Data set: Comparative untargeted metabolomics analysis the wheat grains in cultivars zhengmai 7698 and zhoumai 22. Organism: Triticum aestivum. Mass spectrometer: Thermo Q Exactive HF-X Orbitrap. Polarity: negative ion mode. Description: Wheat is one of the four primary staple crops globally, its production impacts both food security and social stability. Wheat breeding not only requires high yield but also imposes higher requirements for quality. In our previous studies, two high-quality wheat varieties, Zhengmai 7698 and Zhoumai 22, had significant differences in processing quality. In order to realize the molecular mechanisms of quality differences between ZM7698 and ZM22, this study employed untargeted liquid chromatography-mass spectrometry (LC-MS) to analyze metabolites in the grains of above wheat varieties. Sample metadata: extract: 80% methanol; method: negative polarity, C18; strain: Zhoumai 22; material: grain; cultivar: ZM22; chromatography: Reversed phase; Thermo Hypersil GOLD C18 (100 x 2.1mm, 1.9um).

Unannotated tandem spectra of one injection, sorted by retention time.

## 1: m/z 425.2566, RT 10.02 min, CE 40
INTENSE: m/z 425.260
MODERATE: m/z 96.959 / 219.066
FAINT: m/z 300.980 / 205.050 / 220.074 / 79.957 / 381.178 / 288.138 / 122.976 / 165.057

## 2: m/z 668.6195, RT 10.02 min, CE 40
INTENSE: m/z 668.620 / 213.936
MODERATE: m/z 323.332 / 213.963 / 300.983 / 369.342 / 255.234 / 253.219 / 412.385
FAINT: m/z 267.235 / 166.970 / 391.864 / 273.886 / 309.938

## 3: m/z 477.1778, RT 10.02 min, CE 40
INTENSE: m/z 409.190 / 174.956
MODERATE: m/z 146.960 / 152.997 / 78.958 / 118.966 / 301.011 / 160.976 / 300.971
FAINT: m/z 381.201 / 85.071

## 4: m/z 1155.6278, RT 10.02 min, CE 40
INTENSE: m/z 215.031 / 279.236 / 300.997 / 347.225 / 581.461
MODERATE: m/z 215.057 / 415.213 / 417.988 / 112.985 / 124.123 / 216.056 / 216.187

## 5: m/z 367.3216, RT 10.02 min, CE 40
INTENSE: m/z 367.322
MODERATE: m/z 299.260 / 59.013 / 300.979 / 349.317
FAINT: m/z 241.183 / 326.990 / 205.162 / 89.974 / 163.155 / 285.937

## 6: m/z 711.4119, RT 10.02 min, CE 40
INTENSE: m/z 643.423 / 409.190 / 301.020 / 300.970 / 300.956
MODERATE: m/z 141.877 / 559.085 / 266.089 / 185.871

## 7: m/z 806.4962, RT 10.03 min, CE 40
INTENSE: m/z 300.992 / 279.234
MODERATE: m/z 91.991 / 767.435 / 385.889 / 310.759 / 259.900 / 222.198 / 300.951 / 234.236

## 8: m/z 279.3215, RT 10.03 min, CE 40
INTENSE: m/z 279.233
FAINT: m/z 279.200 / 279.184 / 279.166 / 279.141

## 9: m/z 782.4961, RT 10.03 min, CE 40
INTENSE: m/z 301.007 / 255.238 / 152.996 / 300.966
MODERATE: m/z 710.525 / 714.521 / 78.958 / 259.002 / 233.163

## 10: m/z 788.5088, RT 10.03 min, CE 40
INTENSE: m/z 214.004 / 213.978 / 300.982
MODERATE: m/z 329.235 / 152.996 / 279.236 / 165.085 / 290.210 / 91.069

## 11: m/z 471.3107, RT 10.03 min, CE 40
INTENSE: m/z 471.316 / 427.323
MODERATE: m/z 301.009 / 300.968 / 83.050 / 451.842 / 87.863

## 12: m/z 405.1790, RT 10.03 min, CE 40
INTENSE: m/z 102.956 / 337.191
MODERATE: m/z 300.998 / 279.236 / 334.118 / 79.013 / 153.190

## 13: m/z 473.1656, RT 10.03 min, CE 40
INTENSE: m/z 102.956 / 337.192 / 300.976
MODERATE: m/z 279.236 / 301.017 / 429.340 / 312.106 / 230.038 / 169.165 / 170.945 / 229.220 / 215.805 / 144.072 / 50.080

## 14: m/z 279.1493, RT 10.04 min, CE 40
INTENSE: m/z 213.934

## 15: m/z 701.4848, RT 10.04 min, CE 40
INTENSE: m/z 301.001
MODERATE: m/z 156.830 / 159.078 / 58.988 / 79.996

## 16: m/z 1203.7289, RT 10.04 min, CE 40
INTENSE: m/z 301.008 / 833.520 / 300.967 / 711.074
MODERATE: m/z 255.233 / 505.020 / 279.232 / 635.491 / 396.977 / 112.900

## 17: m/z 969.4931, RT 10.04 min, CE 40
INTENSE: m/z 300.975 / 301.017 / 828.187
MODERATE: m/z 197.835 / 159.078 / 268.974

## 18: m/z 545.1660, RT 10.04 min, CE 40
INTENSE: m/z 409.190 / 174.955 / 300.985 / 146.960
MODERATE: m/z 477.182 / 381.199 / 118.965

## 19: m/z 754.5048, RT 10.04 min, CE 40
INTENSE: m/z 301.008 / 279.236 / 300.964 / 78.958 / 345.678 / 194.923 / 507.908 / 439.973

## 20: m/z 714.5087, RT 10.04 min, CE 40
INTENSE: m/z 255.233 / 714.509 / 152.995 / 78.958
MODERATE: m/z 300.974

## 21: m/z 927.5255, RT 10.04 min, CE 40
INTENSE: m/z 300.974 / 301.023
MODERATE: m/z 616.319 / 709.927 / 848.072 / 475.139 / 128.872 / 580.138 / 281.204

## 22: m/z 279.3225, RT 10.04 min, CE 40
INTENSE: m/z 279.233
FAINT: m/z 279.200 / 279.182 / 279.164 / 279.145

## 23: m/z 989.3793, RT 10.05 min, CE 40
INTENSE: m/z 215.846
MODERATE: m/z 300.976 / 215.872 / 347.225 / 922.544 / 279.237 / 112.986 / 259.146 / 87.945

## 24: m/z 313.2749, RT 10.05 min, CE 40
INTENSE: m/z 313.275 / 267.269
MODERATE: m/z 91.021 / 300.992 / 57.034
FAINT: m/z 74.990 / 272.998 / 271.231 / 252.990 / 295.266

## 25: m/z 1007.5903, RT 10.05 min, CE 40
INTENSE: m/z 1007.585 / 216.849 / 221.121
MODERATE: m/z 300.985 / 279.237 / 149.098 / 165.895 / 650.367 / 266.760

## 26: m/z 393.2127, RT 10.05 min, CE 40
INTENSE: m/z 393.214 / 300.988
MODERATE: m/z 365.216 / 279.233 / 337.224 / 277.221 / 325.277 / 352.987
FAINT: m/z 325.186 / 363.206 / 332.995 / 94.977

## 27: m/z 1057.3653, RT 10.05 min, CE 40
INTENSE: m/z 300.984 / 279.237 / 347.226 / 301.042 / 1053.101
MODERATE: m/z 711.268 / 112.986 / 415.211 / 720.480

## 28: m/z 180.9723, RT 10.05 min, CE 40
INTENSE: m/z 112.985

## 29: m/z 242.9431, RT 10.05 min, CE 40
INTENSE: m/z 174.955 / 146.960
MODERATE: m/z 118.965 / 214.898

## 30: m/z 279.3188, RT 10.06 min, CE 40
INTENSE: m/z 279.233
FAINT: m/z 279.201 / 279.185 / 279.164

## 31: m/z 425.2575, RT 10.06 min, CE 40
INTENSE: m/z 425.258 / 96.959
MODERATE: m/z 300.998
FAINT: m/z 279.236 / 381.178 / 219.067 / 79.957 / 122.976 / 112.985 / 205.052 / 253.143 / 300.940 / 125.158 / 130.943

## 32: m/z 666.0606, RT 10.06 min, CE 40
INTENSE: m/z 301.005 / 666.057
MODERATE: m/z 184.041 / 424.691 / 622.543 / 263.139 / 460.093

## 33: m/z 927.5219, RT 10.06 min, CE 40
INTENSE: m/z 300.983 / 713.808
MODERATE: m/z 139.554 / 894.632 / 179.553 / 135.425 / 85.853 / 141.669

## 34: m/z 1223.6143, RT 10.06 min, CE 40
INTENSE: m/z 300.997 / 279.231
MODERATE: m/z 581.461 / 711.138 / 434.740 / 466.096

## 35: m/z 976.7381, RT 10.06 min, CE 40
INTENSE: m/z 279.233 / 976.738 / 255.232
MODERATE: m/z 300.983 / 78.958
FAINT: m/z 710.022 / 96.969 / 152.996

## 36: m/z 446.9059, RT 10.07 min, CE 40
INTENSE: m/z 174.955 / 146.960 / 242.944
MODERATE: m/z 300.993 / 310.934
FAINT: m/z 118.966

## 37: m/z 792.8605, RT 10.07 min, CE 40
INTENSE: m/z 300.975 / 301.017 / 710.437
MODERATE: m/z 710.314 / 133.983 / 75.083

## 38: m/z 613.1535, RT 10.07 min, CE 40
INTENSE: m/z 300.995 / 409.198 / 174.958
MODERATE: m/z 146.963 / 141.911

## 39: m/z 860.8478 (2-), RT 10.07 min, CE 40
INTENSE: m/z 281.249 / 279.233 / 241.012 / 282.252 / 280.236 / 152.995
MODERATE: m/z 223.001 / 242.016 / 301.006 / 259.022 / 297.038
FAINT: m/z 580.297 / 221.658 / 417.240

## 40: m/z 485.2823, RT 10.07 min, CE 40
INTENSE: m/z 485.283
FAINT: m/z 111.080 / 469.252 / 62.963 / 255.232 / 453.264 / 53.920 / 300.996 / 349.231 / 78.958 / 229.111 / 112.986 / 206.060 / 173.083

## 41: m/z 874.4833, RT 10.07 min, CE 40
INTENSE: m/z 300.980
MODERATE: m/z 301.022 / 710.245 / 811.982 / 647.318 / 423.775 / 90.952 / 72.914 / 77.976

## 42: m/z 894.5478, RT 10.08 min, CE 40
INTENSE: m/z 300.986 / 216.528 / 216.550 / 216.508
MODERATE: m/z 710.380 / 301.042 / 317.517 / 216.302 / 62.540 / 243.335 / 260.604 / 82.419 / 83.331

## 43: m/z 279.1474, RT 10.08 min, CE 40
INTENSE: m/z 279.233
FAINT: m/z 279.201 / 279.185 / 279.141

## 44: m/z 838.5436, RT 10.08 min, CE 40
INTENSE: m/z 300.994 / 712.176
MODERATE: m/z 159.048 / 78.958 / 726.123 / 379.757 / 733.806 / 118.097

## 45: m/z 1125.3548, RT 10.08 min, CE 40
INTENSE: m/z 300.995 / 710.794
MODERATE: m/z 1043.414 / 88.030 / 459.465 / 159.138

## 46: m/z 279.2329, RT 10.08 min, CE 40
INTENSE: m/z 279.233
FAINT: m/z 214.825 / 214.799

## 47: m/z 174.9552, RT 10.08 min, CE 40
INTENSE: m/z 146.960 / 118.965
MODERATE: m/z 174.955 / 160.976

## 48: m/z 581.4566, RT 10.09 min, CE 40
INTENSE: m/z 279.233 / 581.456
MODERATE: m/z 535.523 / 104.954 / 300.969 / 297.295 / 301.011 / 112.985
FAINT: m/z 308.920 / 240.931 / 279.201

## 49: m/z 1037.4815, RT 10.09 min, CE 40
INTENSE: m/z 300.985 / 833.534
MODERATE: m/z 279.237 / 398.973 / 295.245 / 131.959

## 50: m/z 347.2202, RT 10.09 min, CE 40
INTENSE: m/z 279.233 / 347.220

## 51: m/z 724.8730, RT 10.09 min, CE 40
INTENSE: m/z 301.009 / 112.985 / 300.966 / 710.430
MODERATE: m/z 316.952 / 506.006

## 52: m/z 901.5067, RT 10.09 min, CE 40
INTENSE: m/z 213.899 / 300.985
MODERATE: m/z 833.533 / 255.237 / 78.958 / 279.236 / 213.924 / 241.015 / 255.208 / 502.145 / 310.008 / 158.141 / 210.173 / 355.167

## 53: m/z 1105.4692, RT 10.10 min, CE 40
INTENSE: m/z 300.975 / 833.531 / 301.017 / 710.470
MODERATE: m/z 418.295 / 619.349 / 852.821 / 113.119 / 170.198

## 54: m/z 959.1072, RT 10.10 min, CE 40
INTENSE: m/z 300.972 / 301.015 / 710.292
MODERATE: m/z 132.029

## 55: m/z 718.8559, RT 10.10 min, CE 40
INTENSE: m/z 215.101
MODERATE: m/z 301.004 / 256.240 / 152.997 / 78.958 / 255.234 / 300.967 / 369.456 / 276.715 / 454.525 / 222.003 / 257.245 / 378.926 / 253.197

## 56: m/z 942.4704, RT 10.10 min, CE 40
INTENSE: m/z 300.977 / 279.234 / 192.232 / 290.956 / 115.852 / 292.814

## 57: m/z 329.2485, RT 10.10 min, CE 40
INTENSE: m/z 329.249
MODERATE: m/z 214.105 / 214.131 / 288.994 / 300.981 / 285.262
FAINT: m/z 90.933 / 240.992 / 146.924 / 192.930 / 308.998 / 268.985 / 59.013 / 69.883

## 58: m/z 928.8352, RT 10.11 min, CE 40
INTENSE: m/z 215.927
MODERATE: m/z 301.008 / 300.969 / 480.875 / 643.100 / 716.305 / 112.006

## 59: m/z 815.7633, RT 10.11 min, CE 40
INTENSE: m/z 213.891
MODERATE: m/z 279.232 / 300.999 / 59.013 / 65.048 / 213.868 / 217.115 / 790.735 / 133.916 / 82.006 / 163.101

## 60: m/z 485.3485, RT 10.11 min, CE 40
INTENSE: m/z 111.080 / 255.234 / 300.981 / 469.258 / 173.083 / 453.269 / 229.111
MODERATE: m/z 247.122 / 53.920 / 62.963 / 78.958 / 83.049 / 206.060 / 280.127

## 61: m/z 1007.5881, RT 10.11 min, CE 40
INTENSE: m/z 300.979 / 301.042 / 279.236 / 221.120
MODERATE: m/z 710.672 / 300.914 / 812.629 / 242.200 / 413.048

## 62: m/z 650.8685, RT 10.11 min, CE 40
INTENSE: m/z 215.970
MODERATE: m/z 300.997 / 172.097 / 174.957 / 406.802 / 103.027 / 172.146 / 61.910 / 61.052

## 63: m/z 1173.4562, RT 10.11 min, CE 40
INTENSE: m/z 301.009 / 300.967 / 833.530 / 814.378 / 159.131 / 192.900 / 810.763 / 356.225 / 398.974

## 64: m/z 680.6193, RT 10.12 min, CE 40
INTENSE: m/z 680.622 / 214.107 / 214.134 / 300.989
MODERATE: m/z 337.350 / 351.982 / 66.066

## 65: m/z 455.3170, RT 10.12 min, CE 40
INTENSE: m/z 455.323 / 411.326 / 112.984
MODERATE: m/z 114.989 / 395.293 / 301.001 / 109.066 / 250.968 / 248.964 / 353.289 / 355.306 / 182.979 / 179.036 / 180.974

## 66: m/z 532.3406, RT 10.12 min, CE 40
INTENSE: m/z 307.264 / 532.342
MODERATE: m/z 78.958 / 300.971 / 301.015 / 224.071
FAINT: m/z 168.043

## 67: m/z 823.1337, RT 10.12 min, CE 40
INTENSE: m/z 300.988
MODERATE: m/z 112.986 / 447.032 / 225.891 / 253.052

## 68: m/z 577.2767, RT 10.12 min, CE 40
INTENSE: m/z 214.010 / 509.289 / 281.249
MODERATE: m/z 152.997 / 301.010 / 78.958 / 174.958 / 300.969 / 304.919 / 297.248 / 577.285 / 492.312 / 135.827 / 468.671

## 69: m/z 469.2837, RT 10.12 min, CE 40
INTENSE: m/z 469.284 / 96.959
MODERATE: m/z 112.984 / 248.963
FAINT: m/z 79.957 / 247.238 / 365.001 / 107.944

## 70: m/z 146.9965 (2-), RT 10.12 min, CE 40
INTENSE: m/z 62.542 / 73.778 / 109.327 / 212.388 / 86.367 / 100.277 / 50.272

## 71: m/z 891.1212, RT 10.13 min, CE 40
INTENSE: m/z 216.195
MODERATE: m/z 301.004 / 374.019 / 300.972 / 377.206 / 706.388 / 243.170 / 230.870

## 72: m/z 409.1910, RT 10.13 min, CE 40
INTENSE: m/z 152.995 / 409.195 / 78.958
MODERATE: m/z 300.992 / 160.977 / 341.311 / 118.966 / 171.007 / 361.175
FAINT: m/z 359.160

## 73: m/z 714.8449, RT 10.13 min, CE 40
INTENSE: m/z 255.233 / 152.995 / 78.958
FAINT: m/z 458.270

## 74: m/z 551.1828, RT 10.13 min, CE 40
INTENSE: m/z 112.985 / 347.220 / 279.233 / 215.042
MODERATE: m/z 215.015 / 300.979 / 255.238 / 248.962 / 483.278 / 415.213 / 180.974 / 74.104 / 142.840 / 65.056

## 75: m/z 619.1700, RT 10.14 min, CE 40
INTENSE: m/z 300.974 / 112.985 / 301.016 / 279.235 / 347.228 / 582.753
MODERATE: m/z 415.212 / 174.095 / 531.413 / 231.959

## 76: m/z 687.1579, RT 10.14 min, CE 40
INTENSE: m/z 300.979 / 59.013 / 112.985 / 119.034 / 281.254 / 301.042 / 84.107 / 91.911

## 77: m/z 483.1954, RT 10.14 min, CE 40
INTENSE: m/z 255.233 / 347.220 / 279.233 / 112.984 / 152.995
MODERATE: m/z 215.028 / 215.002 / 78.959 / 300.972 / 301.011
FAINT: m/z 466.251 / 180.976 / 415.231 / 156.033

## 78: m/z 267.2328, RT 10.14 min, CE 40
INTENSE: m/z 267.233
FAINT: m/z 247.002 / 98.956 / 206.989 / 226.994 / 178.994 / 130.944 / 115.920 / 263.120 / 99.022

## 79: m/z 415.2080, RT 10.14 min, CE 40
INTENSE: m/z 279.233 / 347.220
MODERATE: m/z 112.985 / 300.991 / 152.996 / 369.285 / 346.951
FAINT: m/z 266.184

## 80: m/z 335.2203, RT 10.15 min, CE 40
INTENSE: m/z 267.233 / 335.221 / 214.871
MODERATE: m/z 130.944 / 301.005 / 115.921 / 314.991
FAINT: m/z 125.024

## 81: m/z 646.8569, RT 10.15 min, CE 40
INTENSE: m/z 300.972 / 301.015 / 62.503
MODERATE: m/z 52.155 / 59.038 / 52.595 / 162.741

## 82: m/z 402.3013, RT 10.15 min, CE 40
INTENSE: m/z 402.302 / 164.071
MODERATE: m/z 147.044 / 300.999 / 254.252 / 129.976 / 72.009 / 78.958
FAINT: m/z 91.055 / 61.988 / 55.954

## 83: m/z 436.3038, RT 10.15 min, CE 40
INTENSE: m/z 152.995 / 78.958 / 130.086 / 368.317
MODERATE: m/z 216.237 / 153.998 / 96.969
FAINT: m/z 300.978

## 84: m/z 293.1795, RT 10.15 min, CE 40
INTENSE: m/z 293.179 / 96.959 / 89.023 / 157.011
MODERATE: m/z 252.991 / 272.998 / 221.157
FAINT: m/z 112.985 / 216.990 / 96.064 / 137.996 / 140.996

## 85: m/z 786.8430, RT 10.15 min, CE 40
INTENSE: m/z 300.994 / 709.896
MODERATE: m/z 732.675 / 210.912 / 268.301 / 69.911

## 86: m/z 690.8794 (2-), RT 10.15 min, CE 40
INTENSE: m/z 300.982
MODERATE: m/z 712.904 / 422.017 / 748.936 / 404.530 / 443.003 / 168.043 / 176.405 / 216.734 / 125.094 / 98.895

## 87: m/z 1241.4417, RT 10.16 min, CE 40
INTENSE: m/z 300.994
MODERATE: m/z 710.041 / 1116.463 / 171.202 / 164.905 / 358.818 / 98.033

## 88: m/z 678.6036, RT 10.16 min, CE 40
INTENSE: m/z 678.604 / 301.003
MODERATE: m/z 300.962 / 335.336 / 381.341 / 421.332 / 389.288 / 76.914

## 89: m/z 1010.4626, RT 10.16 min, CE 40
INTENSE: m/z 300.986 / 738.515 / 279.236 / 1001.841 / 586.267
MODERATE: m/z 109.024 / 753.249 / 220.201 / 155.010 / 129.057

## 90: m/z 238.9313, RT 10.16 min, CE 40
INTENSE: m/z 223.028 / 102.956
MODERATE: m/z 91.021
FAINT: m/z 112.985 / 74.990

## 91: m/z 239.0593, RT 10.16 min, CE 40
INTENSE: m/z 223.028 / 102.956
MODERATE: m/z 91.022 / 74.990 / 112.986
